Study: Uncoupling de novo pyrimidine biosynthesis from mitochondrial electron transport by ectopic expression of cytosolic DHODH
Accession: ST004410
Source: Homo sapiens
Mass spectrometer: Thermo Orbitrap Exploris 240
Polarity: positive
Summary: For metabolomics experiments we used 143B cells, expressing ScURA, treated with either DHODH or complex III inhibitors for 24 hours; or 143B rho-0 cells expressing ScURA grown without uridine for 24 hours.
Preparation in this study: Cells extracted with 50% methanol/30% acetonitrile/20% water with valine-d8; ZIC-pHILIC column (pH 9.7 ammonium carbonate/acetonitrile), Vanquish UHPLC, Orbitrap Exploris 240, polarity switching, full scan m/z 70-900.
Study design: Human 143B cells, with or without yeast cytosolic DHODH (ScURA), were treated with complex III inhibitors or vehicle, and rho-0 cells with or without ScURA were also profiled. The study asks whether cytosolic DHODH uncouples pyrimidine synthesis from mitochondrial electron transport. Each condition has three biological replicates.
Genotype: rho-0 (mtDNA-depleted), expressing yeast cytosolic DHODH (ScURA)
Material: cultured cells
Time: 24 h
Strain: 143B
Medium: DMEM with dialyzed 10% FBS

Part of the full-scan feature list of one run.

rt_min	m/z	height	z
16.72	98.071	6.3e4	-
16.73	572.851	1.0e5	-
16.75	528.900	6.7e5	-
16.77	212.099	2.7e5	-
16.77	726.846	2.4e5	-
16.77	398.875	1.3e5	-
16.77	344.228	1.0e5	-
16.77	212.103	8.5e4	-
16.77	584.819	7.0e4	-
16.78	393.920	1.0e5	-
16.80	574.840	1.0e5	-
16.81	212.090	1.3e5	-
16.81	552.858	1.1e5	-
16.81	259.967	1.0e5	-
16.81	431.909	8.0e4	-
16.81	273.918	7.9e4	-
16.83	396.887	1.3e5	-
16.83	430.837	8.8e4	-
16.84	550.881	8.9e5	1
16.84	280.994	1.7e5	-
16.84	178.975	1.1e5	-
16.84	566.845	8.8e4	-
16.86	178.107	2.1e5	-
16.86	392.915	9.7e4	-
16.86	588.827	8.3e4	-
16.86	388.182	6.4e4	-
16.87	213.095	1.2e5	-
16.89	214.099	1.1e5	-
16.91	284.197	7.5e5	-
16.91	397.993	7.0e4	-
16.94	704.864	1.7e5	-
16.95	257.978	1.8e5	-
16.95	273.955	9.3e4	-
16.95	390.882	8.3e4	-
16.97	376.894	8.1e4	-
16.98	412.864	9.2e4	-
16.98	222.029	6.1e4	-
16.98	606.802	6.0e4	-
17.00	74.097	1.5e5	-
17.02	257.153	1.5e5	-
17.02	212.090	1.2e5	-
17.02	212.102	1.1e5	-
17.03	214.091	6.1e5	-
17.03	409.853	9.4e4	-
17.05	314.218	6.5e4	-
17.06	195.088	1.7e5	-
17.06	139.018	8.2e4	-
17.06	100.077	7.4e4	-
17.08	97.991	1.6e5	-
17.08	295.937	6.5e4	-
17.11	212.089	1.1e5	-
17.12	241.216	8.6e4	-
17.12	297.243	7.3e4	-
17.16	277.927	9.8e4	-
17.17	220.935	1.0e6	-
17.19	212.090	9.3e4	-
17.20	176.092	6.6e4	-
17.22	156.991	1.4e5	-
17.23	195.123	8.0e5	-
17.23	89.060	8.3e4	-
17.27	107.070	8.6e4	-
17.28	240.143	1.4e5	-
17.30	841.952	1.1e5	-
17.31	212.102	9.6e4	-
17.34	428.276	1.2e5	-
17.34	841.785	6.2e4	-
17.37	74.098	7.1e4	-
17.39	268.139	9.0e4	-
17.39	276.931	6.9e4	-
17.41	220.935	1.1e6	-
17.44	100.039	1.2e5	-
17.44	280.914	7.3e4	-
17.44	294.866	6.9e4	-
17.47	396.332	9.6e4	-
17.48	86.060	1.2e5	-
17.48	293.222	8.9e4	-
17.48	212.164	6.2e4	-
17.50	220.133	3.4e5	1
17.50	234.185	1.6e5	-
17.50	161.096	1.2e5	-
17.50	87.092	1.1e5	-
17.50	194.154	6.2e4	-
17.52	331.202	9.1e4	-
17.52	290.269	8.2e4	-
17.53	259.169	6.8e4	-
17.56	104.071	9.8e5	-
17.56	283.175	1.0e5	-
17.58	331.002	1.3e5	-
17.61	100.112	1.4e5	-
17.61	217.107	1.1e5	-
17.61	243.207	7.8e4	-
17.61	372.066	6.9e4	-
17.61	374.063	6.1e4	-
17.62	327.008	3.9e5	1
17.62	197.129	1.8e5	-
17.62	410.041	1.4e5	-
17.62	304.248	1.3e5	-
17.62	332.280	6.9e4	-
17.64	199.169	1.8e5	-
17.64	308.280	1.6e5	-
